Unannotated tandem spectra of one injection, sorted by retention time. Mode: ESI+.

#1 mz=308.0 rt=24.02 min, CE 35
mz = 307.7, 265.7, 289.8
Rel. Int. = 999, 32, 6

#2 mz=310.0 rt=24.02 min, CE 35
mz = 309.7, 267.7, 292.0, 281.8
Rel. Int. = 999, 31, 7, 6

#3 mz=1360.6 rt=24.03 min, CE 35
mz = 413.0, 575.0, 1325.0, 1031.0, 1162.9, 707.0, 869.0, 1192.7, 899.1, 737.2, 1324.1, 868.4, 1030.3, 736.6
Rel. Int. = 999, 818, 657, 602, 600, 472, 423, 223, 208, 154, 150, 132, 101, 101

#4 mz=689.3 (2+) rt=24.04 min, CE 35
mz = 689.1, 903.8, 904.8, 652.9, 395.2, 680.6, 294.8, 542.7, 672.0, 670.9, 645.2, 571.9, 745.9, 1093.9
Rel. Int. = 999, 831, 669, 559, 471, 330, 326, 277, 246, 244, 228, 178, 167, 166

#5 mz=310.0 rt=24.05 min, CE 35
mz = 309.7, 267.7, 291.7, 281.9
Rel. Int. = 999, 34, 8, 6

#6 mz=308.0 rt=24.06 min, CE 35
mz = 307.7, 265.8, 289.9, 279.8
Rel. Int. = 999, 28, 9, 7

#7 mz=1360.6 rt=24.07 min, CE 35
mz = 413.0, 575.1, 1324.9, 1163.0, 1031.2, 707.1, 737.0, 868.7, 1030.5, 1192.9, 899.2, 1323.9, 706.4, 1001.1
Rel. Int. = 999, 764, 617, 592, 394, 348, 338, 305, 222, 185, 152, 115, 112, 102

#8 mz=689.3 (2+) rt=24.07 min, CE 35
mz = 689.0, 1221.4, 1166.3, 681.4, 903.7, 321.8, 671.1, 456.0, 542.3, 672.3, 609.1, 480.1, 670.1, 601.0
Rel. Int. = 999, 225, 207, 204, 191, 169, 160, 158, 134, 121, 118, 111, 105, 104

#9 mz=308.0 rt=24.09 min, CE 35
mz = 307.7, 265.7, 290.1, 279.8
Rel. Int. = 999, 29, 9, 7

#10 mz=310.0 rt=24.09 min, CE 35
mz = 309.7, 267.7, 281.7
Rel. Int. = 999, 32, 6

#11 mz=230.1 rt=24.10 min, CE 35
mz = 229.7, 211.8, 193.8, 181.8, 212.9
Rel. Int. = 999, 46, 25, 13, 12

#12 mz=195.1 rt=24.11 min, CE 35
mz = 194.8, 176.8, 166.9, 134.8, 108.9
Rel. Int. = 999, 6, 1, 1, 1

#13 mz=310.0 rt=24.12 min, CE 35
mz = 309.7, 267.6, 281.8, 291.9
Rel. Int. = 999, 31, 5, 5

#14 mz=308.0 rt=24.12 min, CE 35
mz = 307.7, 265.7, 290.0
Rel. Int. = 999, 30, 7

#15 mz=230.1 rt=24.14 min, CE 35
mz = 229.8, 211.7, 193.9, 212.8, 181.8
Rel. Int. = 999, 62, 23, 12, 12

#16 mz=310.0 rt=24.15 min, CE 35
mz = 309.7, 267.6, 281.8
Rel. Int. = 999, 28, 6

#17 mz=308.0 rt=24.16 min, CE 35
mz = 307.7, 265.7, 279.7, 289.8
Rel. Int. = 999, 25, 5, 5

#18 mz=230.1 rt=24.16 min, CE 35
mz = 229.8, 211.7, 193.8, 181.7, 212.8
Rel. Int. = 999, 53, 24, 16, 11

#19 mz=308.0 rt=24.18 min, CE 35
mz = 307.7, 265.7, 289.9, 279.7, 290.8, 271.9, 266.7
Rel. Int. = 999, 29, 8, 6, 5, 2, 2

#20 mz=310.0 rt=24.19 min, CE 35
mz = 309.7, 267.7, 281.7
Rel. Int. = 999, 31, 6

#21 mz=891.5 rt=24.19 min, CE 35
mz = 758.7, 728.7, 596.8, 873.0, 711.0, 578.8, 399.0, 872.3, 416.7, 560.7, 566.7
Rel. Int. = 999, 848, 392, 378, 289, 228, 142, 99, 95, 47, 41

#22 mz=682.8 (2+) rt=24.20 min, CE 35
mz = 536.0, 683.2, 617.1, 623.4, 554.9, 664.1, 638.6, 557.2, 1071.3, 394.8, 550.7, 654.1, 397.5, 607.9
Rel. Int. = 999, 529, 429, 241, 188, 151, 111, 99, 92, 85, 78, 78, 75, 75

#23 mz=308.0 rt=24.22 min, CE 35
mz = 307.7, 265.6, 279.9
Rel. Int. = 999, 28, 8

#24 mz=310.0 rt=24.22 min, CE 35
mz = 309.7, 267.7
Rel. Int. = 999, 30

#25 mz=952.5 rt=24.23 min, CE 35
mz = 610.7, 610.0, 592.9, 771.6, 933.8, 772.5, 754.8, 431.0, 916.3, 592.0, 692.9, 938.5, 934.6, 702.2
Rel. Int. = 999, 669, 462, 444, 437, 385, 361, 227, 188, 130, 129, 115, 103, 76

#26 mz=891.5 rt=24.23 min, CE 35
mz = 728.8, 758.8, 872.8, 710.8, 596.6, 578.9, 398.9, 560.8, 882.0, 758.0, 872.0, 566.9, 816.6, 802.8
Rel. Int. = 999, 900, 656, 315, 260, 184, 167, 127, 111, 108, 99, 94, 81, 70

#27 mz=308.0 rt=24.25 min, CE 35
mz = 307.7, 265.7, 279.8, 289.8
Rel. Int. = 999, 31, 7, 6

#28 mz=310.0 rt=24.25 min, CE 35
mz = 309.7, 267.8, 291.8, 281.8
Rel. Int. = 999, 31, 7, 6

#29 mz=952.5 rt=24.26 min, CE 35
mz = 610.8, 772.2, 609.9, 933.9, 754.9, 431.0, 593.2, 915.1, 917.0, 934.6, 592.4, 811.3, 770.1, 771.1
Rel. Int. = 999, 684, 462, 303, 275, 262, 249, 165, 142, 124, 104, 89, 83, 72

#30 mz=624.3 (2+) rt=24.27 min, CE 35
mz = 624.2, 413.0, 607.1, 593.1, 606.4, 905.9, 381.0, 395.0, 608.1, 415.0, 744.1
Rel. Int. = 999, 702, 596, 199, 104, 102, 79, 75, 69, 53, 52

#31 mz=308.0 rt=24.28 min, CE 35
mz = 307.7, 265.7, 289.9
Rel. Int. = 999, 31, 5

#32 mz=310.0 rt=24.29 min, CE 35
mz = 309.7, 267.7, 291.8, 281.8
Rel. Int. = 999, 32, 7, 6

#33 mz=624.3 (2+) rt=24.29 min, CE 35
mz = 624.2, 607.0, 412.9, 593.1, 608.0, 394.9, 744.0, 381.1, 415.0, 537.6
Rel. Int. = 999, 781, 665, 171, 65, 59, 56, 48, 46, 45

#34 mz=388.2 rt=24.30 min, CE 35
mz = 256.8
Rel. Int. = 999

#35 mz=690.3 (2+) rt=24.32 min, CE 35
mz = 905.8, 743.9, 906.9, 456.7, 744.9, 324.8, 294.5, 672.0, 690.5, 618.2, 456.0, 742.4, 543.3, 654.6
Rel. Int. = 999, 416, 376, 214, 187, 150, 141, 134, 129, 92, 81, 78, 73, 71

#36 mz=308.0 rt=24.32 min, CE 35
mz = 307.7, 265.7, 279.7
Rel. Int. = 999, 31, 7

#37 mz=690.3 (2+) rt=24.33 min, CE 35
mz = 906.9, 905.9, 294.7, 743.8, 456.6, 744.9, 455.9, 324.7, 486.5, 672.2, 457.7, 599.7, 618.7, 543.6
Rel. Int. = 999, 871, 277, 251, 224, 165, 148, 137, 75, 69, 60, 56, 53, 48

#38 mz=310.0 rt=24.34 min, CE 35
mz = 309.7, 267.7, 291.9, 281.9
Rel. Int. = 999, 29, 8, 5

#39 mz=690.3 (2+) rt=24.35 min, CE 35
mz = 905.8, 743.8, 294.6, 456.9, 324.7, 456.2, 907.0, 600.0, 618.2
Rel. Int. = 999, 254, 202, 113, 97, 92, 86, 65, 40

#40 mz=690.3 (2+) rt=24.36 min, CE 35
mz = 906.8, 905.9, 294.7, 456.5, 743.9, 744.9, 457.6, 324.6, 672.5, 599.9, 905.2, 295.7, 525.8, 534.3
Rel. Int. = 999, 509, 234, 223, 170, 151, 75, 72, 67, 61, 59, 51, 45, 43

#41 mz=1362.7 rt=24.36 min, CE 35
mz = 415.0, 1033.0, 577.1, 708.9, 1326.7, 1164.8, 1195.0, 1327.3, 870.6, 900.5, 739.1, 901.3, 738.4, 1002.8
Rel. Int. = 999, 624, 617, 601, 596, 254, 201, 160, 144, 107, 100, 94, 91, 77

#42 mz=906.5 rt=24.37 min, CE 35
mz = 577.1, 870.8, 739.1, 709.0
Rel. Int. = 999, 222, 60, 41

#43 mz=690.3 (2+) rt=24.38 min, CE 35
mz = 905.9, 456.4, 907.0, 743.9, 745.0, 294.7, 324.7, 525.4, 535.1, 651.5, 673.1, 599.5, 682.0
Rel. Int. = 999, 272, 245, 179, 141, 140, 99, 72, 55, 54, 51, 49, 45

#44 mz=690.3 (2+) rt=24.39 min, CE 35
mz = 907.0, 905.9, 456.4, 294.7, 744.9, 743.9, 324.7, 672.5, 534.2, 457.6, 295.8, 600.1
Rel. Int. = 999, 733, 290, 232, 218, 198, 75, 63, 50, 48, 47, 43

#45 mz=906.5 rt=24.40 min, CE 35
mz = 577.1, 870.8, 738.9
Rel. Int. = 999, 235, 70

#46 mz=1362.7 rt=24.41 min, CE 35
mz = 415.0, 1033.0, 577.0, 1326.8, 708.9, 1164.8, 739.0, 871.1, 870.4, 1194.6, 900.7, 1325.9, 594.4, 1062.9
Rel. Int. = 999, 573, 572, 380, 303, 274, 213, 168, 159, 123, 101, 71, 51, 47

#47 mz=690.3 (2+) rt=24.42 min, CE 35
mz = 905.9, 906.9, 294.6, 743.9, 456.6, 690.0, 324.8, 744.8, 525.3, 671.8, 599.6, 534.3, 455.9
Rel. Int. = 999, 338, 204, 198, 172, 94, 86, 75, 56, 56, 51, 50, 41

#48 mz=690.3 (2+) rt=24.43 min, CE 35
mz = 906.8, 905.9, 456.5, 744.9, 294.6, 743.8, 324.7, 599.8, 905.3, 525.5, 295.7, 533.9, 457.6, 519.2
Rel. Int. = 999, 889, 330, 303, 291, 287, 130, 107, 94, 77, 56, 54, 44, 44

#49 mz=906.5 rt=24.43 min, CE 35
mz = 577.1, 870.7, 738.9
Rel. Int. = 999, 219, 58

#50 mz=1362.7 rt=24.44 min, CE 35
mz = 415.0, 577.0, 709.0, 1033.2, 870.7, 1325.9, 1327.4, 1326.7, 1194.8, 1164.7, 901.0, 1032.6, 1165.3, 1163.5
Rel. Int. = 999, 756, 521, 411, 320, 301, 289, 286, 274, 245, 153, 133, 116, 89

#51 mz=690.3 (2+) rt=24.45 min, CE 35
mz = 905.7, 743.9, 906.9, 456.6, 672.2, 324.6, 294.7, 616.1, 744.9, 599.9, 486.5, 529.0, 690.3, 615.1
Rel. Int. = 999, 407, 232, 197, 130, 104, 99, 91, 76, 75, 73, 69, 63, 54

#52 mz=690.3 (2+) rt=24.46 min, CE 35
mz = 906.9, 905.9, 294.7, 744.9, 743.9, 456.7, 324.6, 457.5, 543.4, 456.1, 600.1
Rel. Int. = 999, 861, 301, 211, 199, 183, 107, 70, 66, 62, 46

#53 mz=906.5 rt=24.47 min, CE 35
mz = 577.1, 870.8, 739.0
Rel. Int. = 999, 203, 61

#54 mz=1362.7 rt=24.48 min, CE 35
mz = 415.0, 1326.6, 1033.1, 577.0, 870.9, 738.9, 1164.8, 708.5, 1325.4, 1194.1, 1165.5, 709.2, 900.7, 739.6
Rel. Int. = 999, 610, 496, 485, 295, 230, 223, 199, 148, 124, 112, 107, 91, 69

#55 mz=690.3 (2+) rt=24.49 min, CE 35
mz = 690.0, 905.8, 672.1, 609.8, 680.7, 672.9, 485.7, 763.3, 661.6, 744.2, 535.2, 615.1, 456.5, 519.0
Rel. Int. = 999, 828, 529, 378, 376, 374, 280, 276, 240, 227, 222, 208, 173, 161

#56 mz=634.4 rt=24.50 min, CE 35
mz = 574.1, 634.1, 575.2
Rel. Int. = 999, 109, 64

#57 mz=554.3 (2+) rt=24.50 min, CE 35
mz = 634.0, 456.6, 294.8, 472.1, 455.9, 324.7
Rel. Int. = 999, 165, 147, 135, 82, 56

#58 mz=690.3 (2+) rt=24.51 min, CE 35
mz = 906.9, 905.9, 456.1, 294.6, 744.9, 324.8, 396.9, 744.1, 600.4, 457.0, 673.2, 525.7, 295.8, 544.1
Rel. Int. = 999, 637, 295, 229, 197, 155, 145, 130, 122, 86, 69, 62, 59, 58

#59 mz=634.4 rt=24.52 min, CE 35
mz = 574.1, 634.1, 575.1
Rel. Int. = 999, 119, 78

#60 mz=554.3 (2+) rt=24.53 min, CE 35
mz = 634.0, 456.5, 294.7, 472.0, 324.7
Rel. Int. = 999, 236, 152, 131, 47

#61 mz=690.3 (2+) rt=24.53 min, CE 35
mz = 690.6, 624.6, 763.0, 306.9, 609.1, 412.5, 672.1, 422.7, 636.6, 673.1, 539.2, 474.9, 620.5, 623.1
Rel. Int. = 999, 253, 131, 100, 89, 85, 79, 69, 66, 65, 64, 52, 39, 38

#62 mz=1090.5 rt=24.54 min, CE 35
mz = 1030.2, 1031.2, 472.1, 1072.2, 634.1
Rel. Int. = 999, 52, 51, 47, 44

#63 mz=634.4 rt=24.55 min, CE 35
mz = 574.1, 634.1, 575.0
Rel. Int. = 999, 129, 92

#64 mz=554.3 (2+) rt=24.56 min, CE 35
mz = 634.0, 456.5, 294.6, 472.0, 324.7
Rel. Int. = 999, 218, 147, 137, 53

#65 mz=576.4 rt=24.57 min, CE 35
mz = 576.2, 559.3, 558.1
Rel. Int. = 999, 23, 11

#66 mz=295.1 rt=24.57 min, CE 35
mz = 258.6, 294.8, 240.6, 276.7, 114.6, 162.6, 258.0, 126.6, 144.7, 216.7, 239.5, 222.6, 132.7, 96.7
Rel. Int. = 999, 946, 382, 351, 244, 226, 143, 85, 84, 74, 74, 65, 45, 43

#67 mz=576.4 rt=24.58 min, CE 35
mz = 576.1, 559.2, 558.0
Rel. Int. = 999, 22, 11

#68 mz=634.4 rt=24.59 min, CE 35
mz = 574.0, 634.1, 575.1
Rel. Int. = 999, 126, 76

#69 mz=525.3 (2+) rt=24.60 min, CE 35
mz = 576.1, 456.6, 414.2, 294.8, 324.7
Rel. Int. = 999, 188, 111, 100, 73

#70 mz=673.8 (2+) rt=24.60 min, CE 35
mz = 674.1, 1118.3, 1117.3, 1119.9, 228.8, 559.8, 496.7, 511.7, 534.6, 598.8, 656.1, 590.5, 654.9, 1118.9
Rel. Int. = 999, 647, 578, 341, 264, 234, 187, 183, 173, 162, 152, 142, 130, 122

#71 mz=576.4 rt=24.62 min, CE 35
mz = 576.1, 559.1, 558.3
Rel. Int. = 999, 18, 9

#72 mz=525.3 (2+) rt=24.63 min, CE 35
mz = 576.1, 456.4, 294.7, 414.0, 577.2, 434.9, 324.7, 515.9
Rel. Int. = 999, 201, 123, 115, 77, 68, 55, 49

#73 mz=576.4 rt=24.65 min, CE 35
mz = 576.2, 559.3, 558.1
Rel. Int. = 999, 22, 6

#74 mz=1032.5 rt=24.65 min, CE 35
mz = 1032.3, 1014.3, 1015.4, 414.0, 576.2, 900.2, 870.2, 396.2, 901.4, 415.2, 738.2, 378.2, 577.1, 871.3
Rel. Int. = 999, 184, 156, 108, 108, 62, 37, 37, 31, 18, 15, 15, 14, 13

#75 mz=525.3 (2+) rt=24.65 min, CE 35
mz = 576.2, 577.1, 456.5, 294.7, 414.0, 435.2, 455.8, 324.7
Rel. Int. = 999, 318, 224, 137, 107, 57, 52, 51

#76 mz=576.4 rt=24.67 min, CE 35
mz = 576.2, 559.3, 558.2
Rel. Int. = 999, 22, 7

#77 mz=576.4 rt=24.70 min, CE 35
mz = 576.1, 559.2, 558.2
Rel. Int. = 999, 22, 7

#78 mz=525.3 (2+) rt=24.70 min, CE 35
mz = 576.1, 577.2, 456.5, 414.1, 294.7, 324.8, 435.1, 455.8
Rel. Int. = 999, 240, 224, 122, 119, 60, 51, 48

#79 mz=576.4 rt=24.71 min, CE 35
mz = 576.2, 559.2, 558.2
Rel. Int. = 999, 18, 9

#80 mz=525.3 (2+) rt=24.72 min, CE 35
mz = 576.1, 577.1, 456.5, 294.7, 414.1, 455.9, 435.0, 324.7
Rel. Int. = 999, 201, 193, 122, 115, 69, 48, 46

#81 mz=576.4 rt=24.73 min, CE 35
mz = 576.1, 559.2, 558.2
Rel. Int. = 999, 17, 5

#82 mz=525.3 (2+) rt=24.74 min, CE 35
mz = 576.1, 577.2, 456.5, 294.7, 414.1, 455.7
Rel. Int. = 999, 286, 230, 131, 121, 52

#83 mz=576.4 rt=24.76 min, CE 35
mz = 576.1, 559.3, 558.3
Rel. Int. = 999, 22, 11

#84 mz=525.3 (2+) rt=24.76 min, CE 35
mz = 576.1, 456.5, 294.7, 414.2, 435.0, 455.9
Rel. Int. = 999, 210, 140, 105, 66, 57

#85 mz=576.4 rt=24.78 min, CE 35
mz = 576.2, 559.2, 558.1
Rel. Int. = 999, 21, 6

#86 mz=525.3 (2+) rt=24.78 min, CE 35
mz = 576.1, 577.2, 456.5, 294.7, 414.0, 435.2
Rel. Int. = 999, 267, 226, 120, 104, 56

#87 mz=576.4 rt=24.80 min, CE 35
mz = 576.1, 559.2, 558.2
Rel. Int. = 999, 20, 6

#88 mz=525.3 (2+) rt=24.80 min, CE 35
mz = 576.2, 577.2, 456.5, 294.7, 414.1, 415.2, 457.5, 435.4, 324.7
Rel. Int. = 999, 678, 220, 126, 82, 77, 72, 63, 46

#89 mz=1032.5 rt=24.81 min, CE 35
mz = 1015.3, 1032.7, 1016.3, 415.1, 577.1, 414.0, 901.3, 576.2, 871.3, 396.1, 902.3, 900.6, 397.1, 416.2
Rel. Int. = 999, 755, 530, 341, 337, 261, 233, 210, 168, 114, 101, 96, 77, 43

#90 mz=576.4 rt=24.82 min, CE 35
mz = 576.1, 559.2, 558.2
Rel. Int. = 999, 22, 6

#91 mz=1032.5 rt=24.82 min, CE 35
mz = 1032.3, 1014.2, 1015.4, 414.0, 576.1, 900.2, 901.3, 396.1, 870.3, 577.3, 871.3, 738.2, 558.2, 378.2
Rel. Int. = 999, 176, 169, 115, 99, 52, 43, 39, 33, 17, 15, 14, 12, 11

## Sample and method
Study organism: Solanum lycopersicum
MS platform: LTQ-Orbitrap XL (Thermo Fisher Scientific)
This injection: tissue: fruit; organism: Solanum lycopersicum; cultivar: Micro-Tom; ecotype: Micro-Tom; dev stage: stage 1 fruit
Title: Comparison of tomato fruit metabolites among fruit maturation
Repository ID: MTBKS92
